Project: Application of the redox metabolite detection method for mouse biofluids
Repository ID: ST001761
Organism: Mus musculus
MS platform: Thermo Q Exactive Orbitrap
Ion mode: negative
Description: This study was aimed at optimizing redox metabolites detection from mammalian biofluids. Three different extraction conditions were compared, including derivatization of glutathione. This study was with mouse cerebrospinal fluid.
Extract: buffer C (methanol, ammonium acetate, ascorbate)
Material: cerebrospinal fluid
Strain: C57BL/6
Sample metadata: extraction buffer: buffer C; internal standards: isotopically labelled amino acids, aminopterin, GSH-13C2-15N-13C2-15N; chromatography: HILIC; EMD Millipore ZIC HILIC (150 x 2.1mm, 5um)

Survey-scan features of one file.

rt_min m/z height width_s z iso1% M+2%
5.31 131.024 2.2e4 69 - - -
5.31 80.012 1.9e4 15 - - -
5.31 242.176 1.9e4 5 - - -
5.31 123.045 1.7e4 11 - - -
5.33 91.029 1.1e5 53 - - -
5.33 294.904 4.1e4 12 - - -
5.33 113.036 2.0e4 12 - - -
5.33 213.150 1.9e4 24 - - -
5.33 143.035 1.8e4 39 - - -
5.33 217.035 1.8e4 23 - - -
5.33 146.966 1.7e4 14 - - -
5.33 179.071 1.7e4 11 - - -
5.33 140.035 1.7e4 21 - - -
5.36 99.009 1.4e5 32 - - -
5.36 134.047 2.8e4 14 - - -
5.36 171.078 2.8e4 18 - - -
5.36 96.009 2.8e4 38 - - -
5.36 223.077 2.1e4 5 - - -
5.36 339.327 1.9e4 6 - - -
5.36 103.004 1.9e4 9 - - -
5.39 96.970 2.3e4 6 - - -
5.39 89.002 2.3e4 27 - - -
5.39 125.024 2.2e4 32 - - -
5.41 155.002 3.4e4 6 - - -
5.41 337.206 2.3e4 9 - - -
5.41 193.024 2.1e4 8 - - -
5.41 187.061 2.1e4 18 - - -
5.41 336.899 1.8e4 3 - - -
5.41 132.868 1.8e4 20 - - -
5.41 155.023 1.8e4 8 - - -
5.44 194.940 2.1e4 15 - - -
5.44 341.115 1.7e4 9 - - -
5.46 94.993 2.9e4 60 - - -
5.46 126.020 2.8e4 45 - - -
5.49 103.015 5.5e4 20 - - -
5.49 146.046 2.8e4 60 - - -
5.49 89.020 2.8e4 6 - - -
5.49 373.022 2.0e4 6 - - -
5.49 221.155 2.0e4 5 - - -
5.49 347.043 1.7e4 8 - - -
5.51 89.021 1.0e5 6 - - -
5.51 93.019 2.9e4 8 - - -
5.51 125.061 2.3e4 9 - - -
5.51 124.004 1.7e4 12 - - -
5.51 139.040 1.7e4 9 - - -
5.54 193.072 1.6e5 20 - - -
5.54 134.047 2.9e4 15 - - -
5.54 89.047 2.5e4 14 - - -
5.54 94.030 1.8e4 8 - - -
5.56 89.021 5.5e4 11 - - -
5.56 156.943 3.2e4 50 - - -
5.59 199.012 4.2e4 50 - - -
5.59 288.053 2.9e4 5 - - -
5.59 223.134 2.9e4 5 - - -
5.59 253.093 2.5e4 13 - - -
5.59 130.993 2.1e4 32 - - -
5.59 115.021 1.9e4 14 - - -
5.59 125.900 1.8e4 11 - - -
5.59 155.023 1.7e4 18 - - -
5.61 156.030 3.1e4 94 - - -
5.61 136.101 2.4e4 20 - - -
5.64 138.056 1.8e4 6 - - -
5.66 141.056 2.2e4 29 - - -
5.66 112.040 1.8e4 6 - - -
5.66 197.155 1.7e4 11 - - -
5.69 135.030 1.3e5 6 - - -
5.69 89.022 9.3e4 18 - - -
5.69 204.971 3.5e4 24 - - -
5.69 221.012 3.4e4 5 - - -
5.69 460.330 2.0e4 5 - - -
5.71 112.999 2.3e4 50 - - -
5.71 166.066 2.1e4 14 - - -
5.71 288.041 2.0e4 6 - - -
5.76 89.028 7.7e4 6 - - -
5.76 86.025 2.0e4 6 - - -
5.76 100.040 1.7e4 18 - - -
5.79 258.945 2.7e4 10 - - -
5.79 221.182 2.6e4 11 - - -
5.79 187.061 2.2e4 23 - - -
5.79 253.031 2.2e4 3 - - -
5.79 134.047 1.8e4 14 - - -
5.79 123.009 1.7e4 8 - - -
5.81 130.023 1.5e5 84 - - -
5.86 151.001 2.5e4 18 - - -
5.86 313.165 1.8e4 8 - - -
5.89 89.028 6.4e4 6 - - -
5.89 127.004 4.1e4 12 - - -
5.89 165.997 2.4e4 75 - - -
5.89 213.143 2.2e4 27 - - -
5.89 133.066 1.8e4 8 - - -
5.89 179.071 1.8e4 6 - - -
5.89 294.135 1.7e4 8 - - -
5.91 193.009 5.1e4 41 - - -
5.91 221.012 4.7e4 6 - - -
5.91 208.986 2.9e4 35 - - -
5.91 228.000 2.6e4 8 - - -
5.91 105.936 2.5e4 12 - - -
5.91 261.042 1.7e4 14 - - -
5.91 346.963 1.7e4 5 - - -
5.91 192.973 1.7e4 9 - - -
5.94 118.041 6.5e4 249 - - -
5.94 288.041 5.6e4 8 - - -
5.94 201.113 2.8e4 15 - - -
5.94 244.985 1.9e4 6 - - -
5.94 151.076 1.8e4 30 - - -
5.94 288.053 1.7e4 12 - - -
5.96 253.031 2.8e4 21 - - -
5.96 272.039 2.0e4 5 - - -
5.96 151.051 1.8e4 9 - - -
5.96 155.022 1.7e4 9 - - -
5.99 354.960 3.7e4 26 - - -
5.99 212.018 2.2e4 14 - - -
5.99 297.023 1.8e4 27 - - -
5.99 212.002 1.7e4 8 - - -
6.01 267.073 4.9e4 12 - - -
6.01 151.001 4.7e4 27 - - -
6.01 134.047 2.4e4 15 - - -
6.04 207.139 2.7e4 66 - - -
6.04 163.040 2.3e4 6 - - -
6.04 125.024 2.0e4 17 - - -
6.04 141.056 2.0e4 12 - - -
6.06 381.031 3.6e4 23 - - -
6.06 129.014 3.5e4 14 - - -
6.06 382.063 3.4e4 11 - - -
6.06 274.978 3.0e4 20 - - -
6.06 263.016 2.3e4 6 - - -
6.06 112.004 2.3e4 51 - - -
6.06 178.044 2.3e4 21 - - -
6.06 256.991 2.3e4 8 - - -
6.06 417.323 2.1e4 11 - - -
6.06 267.012 2.1e4 6 - - -
6.06 138.056 1.9e4 12 - - -
6.06 168.012 1.9e4 12 - - -
6.06 257.987 1.7e4 11 - - -
6.09 194.991 1.4e5 57 - - -
6.09 325.018 8.1e4 28 - - -
6.09 207.051 6.4e4 41 - - -
6.09 517.211 5.1e4 19 - - -
6.09 275.041 4.2e4 30 - - -
6.09 392.048 4.1e4 12 - - -
6.09 503.196 4.1e4 18 1 27 -
6.09 370.011 3.9e4 22 - - -
6.09 211.134 2.3e4 32 - - -
6.09 187.061 2.2e4 20 - - -
6.09 235.034 2.1e4 6 - - -
6.09 162.041 2.0e4 9 - - -
6.09 292.989 1.9e4 18 - - -
6.09 487.020 1.8e4 16 - - -
6.11 390.049 4.4e4 12 - - -
6.11 504.985 2.1e4 15 - - -
6.11 304.989 2.0e4 17 - - -
6.11 466.946 1.8e4 15 - - -
6.11 228.993 1.4e5 30 - - -
6.11 124.988 8.0e4 27 - - -
6.11 200.020 7.3e4 100 - - -
6.11 127.004 6.8e4 15 - - -
6.11 154.015 5.8e4 74 - - -
6.11 349.031 4.7e4 23 - - -
6.11 100.004 4.7e4 45 - - -
6.11 485.205 3.0e4 6 - - -
6.11 191.010 2.5e4 9 - - -
6.11 469.010 2.5e4 3 - - -
6.11 134.046 2.2e4 14 - - -
6.11 86.025 2.1e4 20 - - -
6.11 149.995 2.0e4 12 - - -
6.11 131.071 2.0e4 17 - - -
6.11 272.026 2.0e4 6 - - -
6.11 149.034 1.9e4 14 - - -
6.11 297.244 1.8e4 8 - - -
6.14 189.004 1.1e5 33 - - -
6.14 308.986 9.4e4 28 1 18 -
6.14 363.038 4.1e4 17 - - -
6.14 129.014 3.9e4 9 - - -
6.14 129.024 3.4e4 32 - - -
6.14 270.102 3.3e4 6 - - -
6.14 166.996 2.8e4 27 - - -
6.14 381.079 2.7e4 5 - - -
6.14 173.001 2.4e4 9 - - -
6.14 390.991 2.0e4 18 - - -
6.14 149.061 2.0e4 30 - - -
6.14 544.977 1.8e4 6 - - -
6.14 100.040 1.8e4 12 - - -
6.14 341.013 1.7e4 8 - - -
6.16 234.034 1.3e5 31 - - -
6.16 387.018 1.2e5 31 1 20 -
6.16 565.008 5.9e4 23 1 28 -
6.16 118.015 5.5e4 45 - - -
6.16 169.087 4.8e4 83 - - -
6.16 386.035 3.2e4 31 - - -
6.16 324.952 2.6e4 9 - - -
6.16 96.009 2.5e4 8 - - -
6.16 237.008 2.3e4 12 - - -
6.16 218.031 2.2e4 15 - - -
6.16 272.039 2.1e4 23 - - -
6.16 580.978 1.8e4 3 - - -
6.16 226.012 1.7e4 15 - - -
6.16 252.073 1.7e4 5 - - -
6.16 288.958 1.7e4 6 - - -
6.16 144.006 1.7e4 14 - - -
6.18 365.055 3.1e4 21 - - -
6.19 155.002 1.3e5 53 - - -
6.19 148.033 1.1e5 50 - - -
6.19 251.017 8.5e4 24 - - -
6.19 255.012 8.0e4 24 - - -
6.19 409.043 7.0e4 15 1 17 -
6.19 373.022 3.9e4 8 - - -
6.19 148.044 3.4e4 14 - - -
6.19 583.017 3.0e4 6 - - -
6.19 264.996 2.6e4 20 - - -
6.19 164.057 2.5e4 11 - - -
6.19 145.003 2.5e4 17 - - -
6.19 353.201 2.3e4 8 - - -
6.19 141.019 2.2e4 27 - - -
6.19 370.961 2.0e4 12 - - -
6.19 385.052 2.0e4 5 - - -
6.19 384.098 1.8e4 9 - - -
6.19 212.002 1.8e4 9 - - -
6.19 192.040 1.8e4 23 - - -
6.21 366.040 5.4e4 28 - - -
6.21 401.058 9.4e4 23 1 18 -
6.21 321.047 7.5e4 21 - - -
6.21 216.015 7.1e4 44 - - -
6.21 457.175 5.5e4 12 - - -
6.21 129.024 4.6e4 27 - - -
6.21 348.979 4.4e4 21 - - -
6.21 211.022 3.8e4 26 - - -
6.21 154.999 3.2e4 33 - - -
6.21 531.227 2.9e4 14 - - -
6.21 223.076 1.9e4 15 - - -
6.21 287.041 1.8e4 5 - - -
6.21 166.044 1.7e4 8 - - -
6.23 326.997 2.0e4 14 - - -
6.24 144.002 8.6e4 32 - - -
6.24 112.012 7.0e4 45 - - -
6.24 123.056 2.6e4 51 - - -
6.24 217.016 2.2e4 12 - - -
6.24 166.051 2.0e4 118 - - -
6.24 604.998 1.8e4 21 - - -
6.24 207.012 1.7e4 9 - - -
6.27 281.028 6.8e4 21 - - -
6.27 132.982 4.9e4 30 - - -
6.27 287.004 4.4e4 23 - - -
6.27 113.991 3.9e4 30 - - -
6.27 330.969 3.6e4 24 - - -
6.27 143.035 2.1e4 14 - - -
6.27 321.211 1.7e4 6 - - -
6.27 105.936 1.7e4 8 - - -
6.29 141.017 7.2e4 24 - - -
6.29 234.984 5.1e4 24 - - -
6.29 451.011 4.8e4 22 - - -
6.29 129.014 3.5e4 8 - - -
6.29 365.011 2.3e4 24 - - -
6.29 173.001 2.2e4 8 - - -
6.29 149.995 1.7e4 12 - - -
6.29 197.007 1.7e4 14 - - -
6.32 182.989 4.1e4 63 - - -
6.32 159.015 3.0e4 15 - - -
6.32 201.026 2.7e4 11 - - -
6.32 409.000 2.3e4 12 - - -
6.32 199.098 2.2e4 14 - - -
6.32 166.066 1.9e4 6 - - -
6.32 255.000 1.7e4 21 - - -
6.32 313.018 1.7e4 3 - - -
6.32 136.975 1.7e4 9 - - -
6.34 181.012 1.1e5 27 - - -
6.34 99.006 6.6e4 29 - - -
6.34 174.992 3.4e4 18 - - -
6.34 124.040 3.1e4 127 - - -
6.34 217.083 3.0e4 6 - - -
6.34 134.046 2.5e4 24 - - -
6.34 100.040 2.1e4 12 - - -
6.34 295.006 2.0e4 6 - - -
6.34 404.045 2.0e4 8 - - -
6.34 168.012 1.7e4 11 - - -
6.36 337.042 4.6e4 15 - - -
6.37 110.025 1.4e5 244 - - -
6.37 320.063 9.0e4 5 - - -
6.37 201.113 3.3e4 12 - - -
6.37 169.018 2.9e4 15 - - -
6.37 159.066 2.4e4 65 - - -
6.37 324.034 2.3e4 9 - - -
6.37 130.993 2.3e4 18 - - -
6.37 352.213 2.0e4 8 - - -
6.37 153.031 1.9e4 12 - - -
6.37 430.982 1.9e4 6 - - -
6.37 280.044 1.7e4 5 - - -
6.39 302.052 6.3e4 5 - - -
6.39 134.049 8.3e4 5 - - -
6.39 133.014 7.0e4 27 - - -
6.39 203.083 5.6e4 26 - - -
6.39 111.020 4.9e4 11 - - -
6.39 139.999 4.7e4 8 - - -
6.39 155.010 4.3e4 8 - - -
6.39 183.986 3.8e4 15 - - -
6.39 157.014 3.7e4 8 - - -
6.39 116.035 3.7e4 66 - - -
6.39 140.035 3.0e4 71 - - -
6.39 317.051 2.7e4 3 - - -
6.39 213.997 2.2e4 6 - - -
6.39 253.031 2.1e4 9 - - -
6.39 319.048 1.9e4 5 - - -
6.39 325.041 1.9e4 7 - - -
6.39 323.062 1.8e4 17 - - -
6.39 183.139 1.7e4 8 - - -
6.42 144.030 1.6e5 9 - - -
6.42 148.044 7.6e4 8 - - -
6.42 126.020 7.4e4 8 - - -
6.42 127.004 7.2e4 9 - - -
6.42 336.057 5.7e4 6 - - -
6.42 159.030 3.0e4 9 - - -
6.42 196.011 2.7e4 24 - - -
6.42 208.046 2.4e4 21 - - -
6.42 408.060 2.2e4 15 - - -
6.42 117.004 2.2e4 9 - - -
6.42 213.143 2.1e4 21 - - -
6.42 112.999 2.0e4 27 - - -
6.42 261.062 1.9e4 4 - - -
6.44 313.004 2.0e4 17 - - -
6.44 273.025 1.3e5 7 1 14 -
6.44 409.044 8.7e4 12 1 15 -
6.44 257.030 5.9e4 6 - - -
6.44 116.983 4.6e4 12 - - -
6.44 88.988 4.1e4 44 - - -
6.44 225.186 3.6e4 23 - - -
6.44 219.015 2.7e4 15 - - -
6.44 192.034 2.4e4 6 - - -
6.44 191.011 2.3e4 17 - - -
6.44 223.077 1.9e4 12 - - -
6.44 319.023 1.9e4 8 - - -
6.44 191.108 1.7e4 12 - - -
6.47 335.029 7.8e4 8 - - -
6.47 124.996 6.3e4 8 - - -
6.47 142.015 3.8e4 15 - - -
6.47 122.976 3.4e4 8 - - -
6.47 155.071 2.9e4 17 - - -
6.47 324.953 2.8e4 11 - - -
6.47 326.019 2.8e4 6 - - -
6.47 211.134 2.4e4 68 - - -
6.47 408.047 2.4e4 9 - - -
6.47 118.999 2.0e4 18 - - -
6.47 299.008 2.0e4 6 - - -
6.47 188.093 1.9e4 8 - - -
6.49 272.972 1.5e5 6 - - -
6.49 146.046 1.2e5 14 - - -
6.49 339.001 1.0e5 9 - - -
6.49 277.000 9.5e4 9 1 11 -
6.49 106.981 8.9e4 9 - - -
6.49 125.991 8.3e4 9 - - -
6.49 315.003 8.1e4 6 - - -
6.49 146.973 5.2e4 9 - - -
6.49 79.957 4.0e4 9 - - -
6.49 144.958 3.8e4 8 - - -
6.49 246.989 3.2e4 6 - - -
6.49 169.098 2.7e4 17 - - -
6.49 223.082 2.4e4 12 - - -
6.49 130.931 2.3e4 27 - - -
6.49 327.180 2.0e4 6 - - -
6.49 289.056 2.0e4 11 - - -
6.49 164.057 1.9e4 21 - - -
6.49 294.954 1.9e4 5 - - -
6.51 320.990 5.9e4 10 - - -
6.52 124.997 5.8e4 8 - - -
6.52 183.103 3.4e4 128 - - -
6.52 93.019 3.2e4 8 - - -
6.52 299.044 2.6e4 5 - - -
6.52 309.280 2.1e4 9 - - -
6.52 127.999 2.0e4 11 - - -
6.54 360.983 1.7e4 11 - - -
6.54 86.025 2.3e4 11 - - -
6.54 157.051 2.1e4 20 - - -
6.54 96.970 1.9e4 17 - - -
6.54 156.030 1.8e4 6 - - -
6.54 283.256 1.7e4 15 - - -
6.57 189.041 9.7e4 17 - - -
6.57 353.037 9.3e4 6 - - -
6.57 242.078 8.1e4 18 - - -
6.57 114.936 3.9e4 21 - - -
6.57 130.999 3.7e4 15 - - -
6.57 137.941 3.1e4 50 - - -
6.57 102.028 3.1e4 23 - - -
6.57 361.022 3.0e4 10 - - -
6.57 123.056 2.7e4 41 - - -
6.57 125.097 2.5e4 11 - - -
6.57 218.031 2.1e4 9 - - -
6.57 183.139 2.1e4 9 - - -
6.57 96.009 1.9e4 21 - - -
6.57 203.020 1.8e4 11 - - -
6.57 397.227 1.8e4 5 - - -
6.57 166.996 1.7e4 15 - - -
6.57 238.128 1.7e4 6 - - -
6.59 105.056 2.5e4 66 - - -
6.59 144.975 2.0e4 12 - - -
6.62 298.047 3.7e4 12 - - -
6.62 143.035 3.2e4 35 - - -
6.64 256.992 2.0e4 16 - - -
6.64 212.002 1.7e4 6 - - -
6.67 221.067 7.2e4 15 - - -
6.67 348.979 4.9e4 30 - - -
6.67 239.140 3.3e4 8 - - -
6.67 188.939 2.9e4 11 - - -
